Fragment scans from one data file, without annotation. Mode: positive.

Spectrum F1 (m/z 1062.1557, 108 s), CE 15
112.9516; I=7
120.9933; I=6
163.8074; I=7
182.0810; I=12
204.0866; I=6
243.9572; I=6
260.1001; I=7
282.1920; I=6
443.1138; I=9
523.0681; I=100
611.8942; I=7
624.1830; I=10
704.1414; I=12
706.2734; I=7
799.7958; I=6
848.2758; I=6
985.7423; I=6
1011.9046; I=7

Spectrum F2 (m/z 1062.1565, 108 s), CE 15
96.9431; I=4
163.1210; I=4
182.0812; I=14
280.6944; I=4
301.8406; I=4
308.6655; I=4
357.9102; I=5
364.9483; I=4
393.1713; I=4
443.1114; I=6
523.0685; I=100
577.5801; I=4
598.2553; I=4
624.1874; I=14
679.6627; I=4
704.1409; I=10
763.3802; I=5
965.8610; I=4

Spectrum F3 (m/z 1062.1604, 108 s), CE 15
101.8684; I=2
182.0814; I=7
233.2201; I=2
262.0397; I=2
321.9103; I=2
342.1480; I=3
353.1270; I=2
443.1122; I=8
523.0694; I=100
624.1868; I=11
704.1436; I=12
704.4162; I=2
750.8815; I=2
780.6630; I=2
802.7559; I=2
859.4087; I=2
1019.3802; I=3
1030.8176; I=3

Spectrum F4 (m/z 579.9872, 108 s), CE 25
136.0761; I=4
165.0551; I=7
182.0816; I=77
183.0852; I=3
216.0330; I=3
262.0386; I=6
299.9854; I=6
317.9961; I=8
318.9561; I=5
336.9666; I=4
404.0328; I=3
420.0742; I=100
500.0310; I=14

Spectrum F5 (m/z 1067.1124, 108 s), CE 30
204.0634; I=15
284.0202; I=100
465.0942; I=11

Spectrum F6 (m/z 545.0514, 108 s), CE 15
204.0634; I=13
284.0202; I=100
385.1375; I=4
465.0943; I=32

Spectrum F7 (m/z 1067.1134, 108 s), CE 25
182.0814; I=2
204.0634; I=14
284.0202; I=100
385.1375; I=5
465.0943; I=70
545.0502; I=4

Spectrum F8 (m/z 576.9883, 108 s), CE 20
165.0549; I=4
182.0814; I=100
262.0383; I=3
315.9577; I=3
417.0748; I=39
497.0316; I=45

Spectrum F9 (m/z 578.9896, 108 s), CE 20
182.0813; I=32
262.0381; I=4
335.9682; I=2
417.0743; I=6
419.0750; I=100
497.0314; I=4
499.0317; I=42

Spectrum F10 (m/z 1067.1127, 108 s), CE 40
182.0814; I=2
187.0367; I=2
204.0633; I=41
238.0148; I=2
284.0201; I=100

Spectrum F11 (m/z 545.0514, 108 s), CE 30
182.0814; I=10
204.0633; I=38
238.0147; I=2
284.0202; I=100

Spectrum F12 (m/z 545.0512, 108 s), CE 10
204.0633; I=5
284.0201; I=44
385.1372; I=4
465.0941; I=100

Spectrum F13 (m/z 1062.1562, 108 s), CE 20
96.0785; I=3
182.0814; I=44
204.0869; I=3
239.0736; I=3
262.0383; I=7
306.0015; I=4
363.1561; I=6
443.1119; I=61
451.4404; I=3
523.0693; I=100
523.1152; I=4
544.1739; I=3
573.3123; I=3
581.2804; I=3
622.6042; I=3
624.1848; I=8
627.5203; I=3
690.7741; I=3

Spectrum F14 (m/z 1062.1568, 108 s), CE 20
182.0814; I=41
188.1901; I=3
191.2149; I=3
259.7443; I=3
262.0372; I=4
306.0020; I=5
363.1547; I=6
399.9774; I=3
429.2875; I=3
443.1121; I=61
523.0691; I=100
583.7963; I=3
624.1858; I=4
695.4145; I=3
788.7400; I=3
815.4348; I=3
919.5626; I=3
949.1559; I=3

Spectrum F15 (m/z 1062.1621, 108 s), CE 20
178.2285; I=7
182.0817; I=34
262.0399; I=6
363.1567; I=5
390.2856; I=2
402.3265; I=2
443.1132; I=58
443.1491; I=2
484.0273; I=2
523.0698; I=100
624.1880; I=6

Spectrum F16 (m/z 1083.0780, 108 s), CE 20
50.0504; I=4
70.8862; I=4
76.9242; I=3
80.8819; I=4
99.1305; I=4
182.0814; I=7
238.2220; I=4
265.3270; I=4
299.9951; I=13
302.1333; I=5
309.1632; I=5
481.0674; I=41
496.9578; I=4
561.0170; I=100
683.5779; I=4
788.5866; I=4
814.2589; I=4
1074.0798; I=4

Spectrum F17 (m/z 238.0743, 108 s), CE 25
84.0435; I=12
88.0384; I=100
89.0589; I=5
112.0386; I=5
113.0200; I=3
116.9963; I=4
130.0492; I=60
132.9865; I=3
154.9411; I=3
172.9517; I=7
177.9667; I=6
192.0654; I=4
195.9926; I=4
210.0043; I=4
214.9529; I=4
214.9640; I=3
220.0827; I=4
238.0714; I=4

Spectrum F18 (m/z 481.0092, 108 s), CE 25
165.0547; I=8
182.0815; I=27
195.0095; I=11
256.0117; I=5
257.0093; I=11
272.9501; I=7
290.9617; I=4
297.0410; I=15
298.0536; I=8
299.0208; I=19
299.9851; I=37
317.9958; I=52
318.9561; I=100
335.9691; I=5
336.9669; I=84
341.0312; I=18
355.0472; I=5
401.0523; I=5

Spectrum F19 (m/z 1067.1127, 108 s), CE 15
284.0206; I=3
465.0942; I=58
545.0509; I=100

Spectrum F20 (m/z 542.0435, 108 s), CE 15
165.0551; I=4
182.0816; I=45
183.0850; I=2
216.0331; I=8
262.0385; I=100
263.0421; I=7

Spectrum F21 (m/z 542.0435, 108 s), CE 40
123.0442; I=4
136.0760; I=43
147.0441; I=5
165.0549; I=26
182.0815; I=39
216.0329; I=100
217.0368; I=7
245.0115; I=3
262.0385; I=43
299.9853; I=35
300.9886; I=2
317.9960; I=51
318.9994; I=4
338.0009; I=3
356.0105; I=6
435.0540; I=4
481.0594; I=29
482.0623; I=3

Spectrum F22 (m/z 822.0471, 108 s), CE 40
136.0760; I=14
165.0550; I=12
182.0815; I=26
271.9905; I=3
272.9748; I=3
299.9854; I=67
317.9960; I=100
336.0065; I=2
401.1026; I=4
435.0536; I=3
481.0596; I=4

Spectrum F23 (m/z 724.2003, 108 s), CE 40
84.0808; I=3
130.0864; I=2
132.0117; I=31
148.1127; I=6
162.1278; I=2
211.1445; I=100
221.1286; I=6
239.1400; I=5
297.1271; I=6
317.9969; I=2
342.1490; I=8

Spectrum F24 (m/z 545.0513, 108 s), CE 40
136.0759; I=8
158.0578; I=2
165.0549; I=9
182.0814; I=10
187.0368; I=15
204.0634; I=100
238.0147; I=6
284.0202; I=54
302.0182; I=3

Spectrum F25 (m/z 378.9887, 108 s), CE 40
116.0709; I=7
165.9827; I=5
172.9901; I=4
183.9930; I=7
186.0088; I=11
192.9923; I=9
195.0091; I=25
203.0230; I=3
203.0819; I=3
211.0042; I=100
213.0196; I=3
238.9986; I=6
256.0114; I=5
257.0096; I=43
272.9506; I=56
290.9612; I=43
318.9561; I=14
336.9669; I=11

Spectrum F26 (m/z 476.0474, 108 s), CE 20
187.9856; I=7
271.0226; I=21
289.0332; I=9
299.0175; I=100
317.0292; I=5
319.0071; I=15
343.0077; I=16
368.0392; I=10
386.0507; I=13
396.0342; I=7
414.0470; I=5
416.0229; I=7
417.0097; I=5
430.0397; I=8
432.0565; I=17
440.0258; I=6
458.0351; I=22
476.0452; I=37

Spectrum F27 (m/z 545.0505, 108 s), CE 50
123.0444; I=3
136.0761; I=17
158.0578; I=10
165.0547; I=8
172.7870; I=3
182.0810; I=4
187.0369; I=38
204.0633; I=100
238.0145; I=6
274.0252; I=4
284.0197; I=13
302.0182; I=3
350.9676; I=3
377.8659; I=3
406.2224; I=3
420.0076; I=3
439.9380; I=3
504.1594; I=3

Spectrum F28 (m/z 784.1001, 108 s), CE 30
136.0759; I=3
165.0548; I=8
182.0814; I=100
216.0327; I=5
262.0382; I=40

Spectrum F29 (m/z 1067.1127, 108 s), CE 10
465.0942; I=9
545.0507; I=100
726.1236; I=3

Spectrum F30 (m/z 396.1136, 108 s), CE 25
99.0435; I=7
101.0227; I=9
117.0177; I=20
127.0384; I=6
129.0541; I=6
130.0255; I=27
143.0334; I=24
155.0334; I=30
161.0440; I=7
173.0440; I=100
190.0468; I=31
191.0547; I=55
205.0153; I=14
223.0251; I=7
229.0339; I=7
241.0340; I=28
269.0290; I=7
285.0603; I=18

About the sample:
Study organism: Homo sapiens
Project: Recurrent unidentified spectra of human urine (consensus spectra)
